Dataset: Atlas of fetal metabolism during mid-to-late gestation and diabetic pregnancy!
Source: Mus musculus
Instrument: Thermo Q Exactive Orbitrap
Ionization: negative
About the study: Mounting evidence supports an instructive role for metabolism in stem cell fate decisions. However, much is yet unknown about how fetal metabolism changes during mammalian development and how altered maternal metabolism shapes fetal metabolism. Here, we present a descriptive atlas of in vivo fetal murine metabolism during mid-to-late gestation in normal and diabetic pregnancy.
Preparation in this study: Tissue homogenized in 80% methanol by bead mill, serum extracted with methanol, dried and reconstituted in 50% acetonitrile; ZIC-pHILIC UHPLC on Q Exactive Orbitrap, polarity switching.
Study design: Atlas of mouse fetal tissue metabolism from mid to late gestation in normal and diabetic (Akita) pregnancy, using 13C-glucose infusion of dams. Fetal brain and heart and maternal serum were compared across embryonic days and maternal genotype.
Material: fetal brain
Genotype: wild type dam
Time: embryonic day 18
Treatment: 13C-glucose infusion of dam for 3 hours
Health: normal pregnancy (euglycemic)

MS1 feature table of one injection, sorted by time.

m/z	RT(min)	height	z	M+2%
411.089	11.42	3.6e4	-	-
316.847	11.42	2.4e4	-	-
159.893	11.42	1.9e4	-	-
314.847	11.42	1.5e4	-	-
376.934	11.42	1.2e4	-	-
376.945	11.42	1.1e4	-	-
305.994	11.42	1.1e4	-	-
240.870	11.48	1.6e5	-	-
238.869	11.48	1.1e5	-	-
237.870	11.48	1.1e5	-	-
234.871	11.48	1.0e5	-	-
239.871	11.48	6.4e4	-	-
236.870	11.48	6.0e4	-	-
242.872	11.48	5.6e4	-	-
162.892	11.48	3.0e4	-	-
318.847	11.48	3.0e4	-	-
382.952	11.48	2.9e4	-	-
582.036	11.48	2.3e4	-	-
312.849	11.48	2.1e4	-	-
315.848	11.48	2.0e4	-	-
160.891	11.48	2.0e4	-	-
156.894	11.48	1.6e4	-	-
585.046	11.48	1.6e4	-	-
416.965	11.48	1.3e4	-	-
317.848	11.48	1.2e4	-	-
164.894	11.48	1.2e4	-	-
161.893	11.48	1.1e4	-	-
158.892	11.48	1.1e4	-	-
601.009	11.54	4.3e4	-	-
237.007	11.54	3.5e4	-	-
336.898	11.54	2.7e4	-	-
622.990	11.54	1.7e4	-	-
174.917	11.54	1.5e4	-	-
289.009	11.54	1.2e4	-	-
182.930	11.60	4.1e4	-	-
142.962	11.60	1.5e4	-	-
172.916	11.60	1.5e4	-	-
641.927	11.60	1.1e4	-	-
543.949	11.65	1.6e5	1	17
271.472	11.65	6.6e4	2	-
565.931	11.65	3.3e4	1	-
152.970	11.65	1.1e4	-	-
224.915	11.72	4.0e4	-	-
136.948	11.72	3.6e4	-	-
176.941	11.72	3.5e4	-	-
134.972	11.72	3.2e4	-	-
254.919	11.72	2.9e4	-	-
314.886	11.72	2.3e4	-	-
559.928	11.72	1.9e4	-	-
158.975	11.72	1.8e4	-	-
280.904	11.72	1.4e4	-	-
188.953	11.72	1.3e4	-	-
214.939	11.72	1.2e4	-	-
206.936	11.72	1.2e4	-	-
297.152	11.72	1.2e4	-	-
581.910	11.72	1.1e4	-	-
292.891	11.72	1.1e4	-	-
122.966	11.77	1.7e5	-	-
156.942	11.77	1.4e5	-	-
188.938	11.77	1.0e5	-	-
140.964	11.77	9.9e4	-	-
184.967	11.77	7.8e4	-	-
222.914	11.77	6.6e4	-	-
180.957	11.77	6.0e4	1	-
166.956	11.77	4.9e4	-	-
228.931	11.77	4.8e4	-	-
204.912	11.77	4.6e4	-	-
192.918	11.77	3.4e4	-	-
246.929	11.77	2.9e4	-	-
94.955	11.77	2.4e4	-	-
208.934	11.77	2.1e4	-	-
268.071	11.77	2.0e4	-	-
290.029	11.77	1.9e4	-	-
244.905	11.77	1.9e4	-	-
264.908	11.77	1.8e4	-	-
310.901	11.77	1.8e4	-	-
350.860	11.77	1.6e4	-	-
132.983	11.77	1.5e4	-	-
294.904	11.77	1.4e4	-	-
168.948	11.77	1.3e4	-	-
274.906	11.77	1.2e4	-	-
200.941	11.77	1.1e4	-	-
214.933	11.77	1.1e4	-	-
165.942	11.77	1.1e4	-	-
165.996	11.77	1.0e4	-	-
190.918	11.77	1.0e4	-	-
328.924	11.83	5.8e4	1	-
138.940	11.83	3.8e4	-	-
206.949	11.83	3.7e4	-	-
345.127	11.83	2.1e4	-	-
485.197	11.83	1.9e4	-	-
148.961	11.83	1.8e4	-	-
313.930	11.83	1.5e4	-	-
320.895	11.83	1.5e4	-	-
150.937	11.83	1.4e4	-	-
162.959	11.83	1.2e4	-	-
323.145	11.89	9.8e4	1	-
182.935	11.89	8.4e4	-	-
235.953	11.89	7.6e4	-	-
206.046	11.89	6.8e4	-	-
140.977	11.89	6.6e4	-	-
250.036	11.89	6.2e4	-	-
298.913	11.89	3.6e4	-	-
184.933	11.89	2.7e4	-	-
220.935	11.89	2.6e4	-	-
290.893	11.89	2.4e4	-	-
194.939	11.89	2.4e4	-	-
153.066	11.89	2.2e4	-	-
94.969	11.89	2.0e4	-	-
194.951	11.89	1.3e4	-	-
215.046	11.89	1.1e4	-	-
232.924	11.95	1.0e5	-	-
173.956	11.95	9.5e4	1	-
174.954	11.95	6.4e4	-	-
182.977	11.95	2.0e4	-	-
182.946	11.95	2.0e4	-	-
233.924	11.95	1.6e4	-	-
321.014	11.95	1.4e4	-	-
274.880	11.95	1.3e4	-	-
392.863	11.95	1.1e4	-	-
257.924	11.95	1.1e4	-	-
154.946	12.01	1.3e5	-	-
306.166	12.01	6.2e4	-	-
309.052	12.01	3.7e4	-	-
351.009	12.01	2.8e4	-	-
273.883	12.01	2.7e4	-	-
357.026	12.01	2.7e4	-	-
327.031	12.01	1.6e4	-	-
155.946	12.01	1.3e4	-	-
158.081	12.01	1.2e4	-	-
305.036	12.01	1.1e4	-	-
138.909	12.01	1.0e4	-	-
203.088	12.06	1.5e5	-	-
219.065	12.06	1.5e5	-	-
285.038	12.06	7.8e4	-	-
291.055	12.06	7.2e4	-	-
145.143	12.06	6.5e4	-	-
287.038	12.06	5.7e4	-	-
397.040	12.06	4.5e4	-	-
196.902	12.06	4.4e4	-	-
244.166	12.06	3.9e4	-	-
321.059	12.06	3.8e4	-	-
269.060	12.06	3.3e4	-	-
453.124	12.06	3.0e4	-	-
265.044	12.06	2.9e4	-	-
411.150	12.06	2.5e4	-	-
328.058	12.06	2.3e4	-	-
195.050	12.06	2.3e4	-	-
690.058	12.06	2.2e4	-	-
381.202	12.06	2.1e4	-	-
281.022	12.06	1.9e4	-	-
252.081	12.06	1.9e4	-	-
385.015	12.06	1.9e4	-	-
204.088	12.06	1.8e4	-	-
137.026	12.06	1.5e4	-	-
476.144	12.06	1.4e4	-	-
303.012	12.06	1.3e4	-	-
374.133	12.06	1.3e4	-	-
201.087	12.06	1.2e4	-	-
127.075	12.06	1.0e4	-	-
195.905	12.12	1.7e5	1	-
229.080	12.12	1.6e5	1	-
170.996	12.12	1.3e5	-	-
272.883	12.12	1.3e5	-	-
331.183	12.12	1.1e5	1	-
251.062	12.12	9.8e4	-	-
269.073	12.12	7.4e4	-	-
241.085	12.12	7.2e4	-	-
115.919	12.12	7.1e4	-	-
154.061	12.12	6.7e4	-	-
118.050	12.12	6.5e4	-	-
353.178	12.12	5.7e4	-	-
192.910	12.12	5.6e4	-	-
347.160	12.12	5.5e4	-	-
146.094	12.12	5.3e4	-	-
245.023	12.12	5.3e4	-	-
243.081	12.12	5.3e4	-	-
114.933	12.12	5.2e4	-	-
433.143	12.12	5.1e4	-	-
223.087	12.12	4.8e4	-	-
371.175	12.12	4.7e4	-	-
413.131	12.12	4.4e4	-	-
419.149	12.12	4.3e4	-	-
334.141	12.12	4.3e4	-	-
356.186	12.12	4.2e4	-	-
351.182	12.12	3.5e4	-	-
238.108	12.12	3.4e4	-	-
243.074	12.12	3.2e4	-	-
212.088	12.12	2.8e4	-	-
267.036	12.12	2.8e4	-	-
397.167	12.12	2.6e4	-	-
343.062	12.12	2.4e4	-	-
340.183	12.12	2.4e4	-	-
205.085	12.12	2.2e4	-	-
245.054	12.12	2.2e4	-	-
281.030	12.12	2.2e4	-	-
345.059	12.12	1.9e4	-	-
307.028	12.12	1.9e4	-	-
100.932	12.12	1.9e4	-	-
182.976	12.12	1.9e4	-	-
